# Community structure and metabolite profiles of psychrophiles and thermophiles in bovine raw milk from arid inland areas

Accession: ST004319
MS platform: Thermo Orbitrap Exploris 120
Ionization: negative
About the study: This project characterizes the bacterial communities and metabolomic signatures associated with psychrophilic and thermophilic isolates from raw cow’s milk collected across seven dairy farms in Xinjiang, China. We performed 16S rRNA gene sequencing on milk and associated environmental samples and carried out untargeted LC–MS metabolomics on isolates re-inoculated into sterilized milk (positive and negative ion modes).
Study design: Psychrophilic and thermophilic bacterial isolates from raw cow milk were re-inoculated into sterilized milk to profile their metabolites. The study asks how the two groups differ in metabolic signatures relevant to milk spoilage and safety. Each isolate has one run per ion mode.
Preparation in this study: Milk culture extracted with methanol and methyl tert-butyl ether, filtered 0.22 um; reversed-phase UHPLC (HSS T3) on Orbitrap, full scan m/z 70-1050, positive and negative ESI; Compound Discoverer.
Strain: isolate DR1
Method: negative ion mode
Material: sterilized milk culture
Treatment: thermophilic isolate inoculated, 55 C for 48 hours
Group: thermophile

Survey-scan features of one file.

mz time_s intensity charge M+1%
112.9861 139 8.1e4 - -
117.9291 140 1.2e5 - -
237.1141 140 1.6e4 - -
194.9177 142 3.0e4 - -
117.0198 143 3.3e4 - -
117.9291 145 1.1e5 - -
112.9861 146 7.7e4 - -
355.1619 146 2.6e4 - -
114.9345 147 5.5e4 - -
111.0205 147 5.4e4 - -
231.9244 148 4.1e4 - -
112.9861 150 7.3e4 - -
117.9291 150 1.1e5 - -
194.9177 150 2.2e4 - -
130.0878 151 6.2e4 1 11
194.9177 153 2.0e4 - -
112.9861 154 7.0e4 - -
117.9291 155 1.1e5 - -
111.0204 155 5.4e4 - -
130.0878 157 6.5e4 - -
271.1560 157 1.7e4 1 19
112.9861 160 6.9e4 - -
111.0204 160 4.9e4 1 7
194.9169 162 2.2e4 - -
194.9181 163 2.0e4 - -
130.0878 164 5.8e4 - -
111.0204 164 5.0e4 - -
117.9291 165 1.0e5 - -
114.9345 165 4.5e4 - -
112.9861 167 6.8e4 - -
175.9601 167 3.2e4 - -
111.0205 167 5.3e4 - -
130.0878 167 5.6e4 - -
586.8316 167 1.7e4 - -
117.9291 168 9.7e4 - -
130.0878 168 5.9e4 - -
101.0252 169 9.2e4 - -
194.9170 169 2.1e4 - -
117.9291 170 1.1e5 - -
194.9180 171 1.9e4 - -
